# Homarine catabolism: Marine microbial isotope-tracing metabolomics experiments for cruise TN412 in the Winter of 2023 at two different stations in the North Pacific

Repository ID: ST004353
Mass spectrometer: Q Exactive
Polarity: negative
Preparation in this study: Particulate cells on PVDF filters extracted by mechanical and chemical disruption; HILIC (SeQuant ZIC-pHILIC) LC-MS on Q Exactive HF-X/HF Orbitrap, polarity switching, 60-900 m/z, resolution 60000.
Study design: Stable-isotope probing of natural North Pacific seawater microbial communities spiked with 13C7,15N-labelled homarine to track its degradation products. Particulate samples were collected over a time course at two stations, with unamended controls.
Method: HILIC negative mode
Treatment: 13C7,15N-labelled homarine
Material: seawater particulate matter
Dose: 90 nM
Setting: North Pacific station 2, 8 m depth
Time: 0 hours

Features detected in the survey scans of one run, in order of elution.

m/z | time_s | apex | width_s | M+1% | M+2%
337.907 | 345 | 6.7e4 | 17 | - | -
231.943 | 348 | 9.6e4 | 15 | - | -
252.930 | 348 | 8.7e4 | 17 | - | -
72.008 | 348 | 6.9e4 | 17 | - | -
123.959 | 348 | 5.0e4 | 11 | - | -
251.890 | 348 | 4.6e4 | 7 | - | -
571.854 | 349 | 8.7e4 | 11 | - | -
96.976 | 350 | 1.1e5 | 69 | - | -
161.913 | 351 | 1.9e5 | 10 | - | -
401.899 | 351 | 1.7e5 | 13 | - | -
486.877 | 351 | 1.2e5 | 11 | - | -
249.893 | 351 | 8.8e4 | 8 | - | -
656.832 | 351 | 7.8e4 | 10 | - | -
61.010 | 351 | 4.5e4 | 9 | - | -
62.984 | 352 | 4.1e5 | 14 | - | -
198.078 | 352 | 2.6e5 | 21 | - | -
61.115 | 352 | 1.9e5 | 26 | - | -
135.944 | 352 | 1.7e5 | 140 | - | -
94.029 | 352 | 1.6e5 | 8 | - | -
316.921 | 352 | 1.6e5 | 10 | - | -
95.060 | 352 | 1.3e5 | 18 | - | -
187.073 | 352 | 1.0e5 | 14 | - | -
159.030 | 352 | 6.8e4 | 14 | - | -
115.920 | 352 | 6.7e4 | 6 | - | -
226.929 | 352 | 5.4e4 | 19 | - | -
165.041 | 352 | 4.6e4 | 17 | - | -
222.063 | 353 | 8.8e4 | 7 | - | -
155.035 | 353 | 8.0e4 | 19 | - | -
189.089 | 353 | 6.5e4 | 18 | - | -
114.935 | 353 | 5.2e4 | 22 | - | -
255.233 | 354 | 5.5e5 | 413 | - | -
61.996 | 354 | 5.3e5 | 628 | - | -
172.062 | 354 | 3.3e5 | 16 | - | -
185.083 | 354 | 1.9e5 | 5 | - | -
123.019 | 354 | 9.5e4 | 11 | - | -
61.027 | 354 | 8.1e4 | 54 | - | -
211.952 | 354 | 7.9e4 | 10 | - | -
90.009 | 355 | 5.3e5 | 20 | - | -
177.078 | 355 | 5.1e5 | 10 | - | -
135.067 | 355 | 4.9e5 | 9 | - | -
